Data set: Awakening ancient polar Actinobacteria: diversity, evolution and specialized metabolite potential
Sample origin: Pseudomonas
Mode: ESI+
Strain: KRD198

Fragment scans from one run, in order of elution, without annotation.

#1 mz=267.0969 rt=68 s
72.9448 4.2 | 76.0409 4.5 | 89.9511 8.4 | 92.0788 3.9
106.0286 8.2 | 121.9916 4.7 | 123.0553 100.0 | 143.8742 4.9
214.8772 4.7 | 225.0227 4.2 | 228.7351 5.2 | 248.0191 4.3
249.9979 6.3 | 258.2904 4.5

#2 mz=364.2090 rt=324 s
112.9960 6.0 | 122.0814 100.0 | 183.0802 9.0 | 219.8298 5.9
223.0171 6.0 | 233.7406 6.1 | 244.0822 9.6 | 253.8550 6.8
280.9427 6.2 | 281.8208 6.5 | 284.0656 20.7 | 329.6577 10.2
335.1736 6.3 | 349.4020 5.8

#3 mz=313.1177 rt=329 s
89.9469 4.9 | 92.0247 3.6 | 150.8262 3.9 | 166.0329 3.3
169.0759 100.0 | 170.0796 8.1 | 197.0531 4.1 | 224.0151 3.5
227.9732 3.9 | 249.9957 4.3 | 257.9232 3.7 | 284.0651 14.1
284.1575 3.2 | 302.9787 4.0

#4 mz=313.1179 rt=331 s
169.0761 100.0 | 170.0792 9.7 | 284.0652 8.2 | 285.1240 3.9

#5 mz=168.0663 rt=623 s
84.9602 100.0 | 102.9708 6.2 | 125.9869 41.4 | 143.9975 41.6
162.0084 8.4 | 168.0663 9.7

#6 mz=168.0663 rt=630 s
84.9602 100.0 | 102.9709 6.0 | 125.9869 40.8 | 143.9975 39.8
162.0082 8.1 | 168.0664 9.6

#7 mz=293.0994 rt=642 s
89.9466 3.4 | 132.0662 31.5 | 143.8743 3.3 | 160.0612 100.0
161.0645 4.1 | 200.7983 3.3 | 247.0935 9.4 | 258.0874 3.0
284.0659 8.6

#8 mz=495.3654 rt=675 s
125.9162 8.5 | 126.0028 7.8 | 198.1492 9.3 | 216.1603 34.2
238.1811 99.6 | 256.1915 100.0 | 284.0664 23.4 | 320.2595 21.3
338.2700 84.7 | 356.2807 57.7 | 359.2009 8.2 | 374.2912 16.7
389.7508 12.5 | 418.6983 10.3

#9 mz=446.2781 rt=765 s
114.0638 3.0 | 123.1661 3.8 | 136.0624 100.0 | 137.0661 3.4
168.1055 3.0 | 181.1838 3.1 | 249.9946 3.6 | 275.2012 19.8
284.0669 11.5 | 293.2115 11.2 | 373.4529 3.1 | 389.7623 7.2

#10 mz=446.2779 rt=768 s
136.0624 100.0 | 257.7185 3.0 | 275.2011 15.1 | 284.0672 9.8
293.2123 8.3 | 316.7953 3.4 | 335.1567 3.1 | 389.2531 3.6
389.7319 4.7 | 389.7844 5.7 | 418.6584 4.4

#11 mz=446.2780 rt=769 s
125.9095 5.9 | 136.0625 100.0 | 190.1595 5.0 | 249.9944 5.4
252.2980 5.1 | 258.2296 5.2 | 275.2008 24.7 | 284.0667 17.8
293.2118 14.4 | 300.2664 5.0 | 369.3985 4.9 | 389.2494 8.0
389.7854 10.5 | 418.6776 5.1

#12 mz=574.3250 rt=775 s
284.0672 4.9 | 368.2108 3.1 | 403.2490 6.9 | 446.2773 68.8
447.2825 6.0 | 448.2929 100.0 | 449.2960 7.7 | 538.3035 22.4
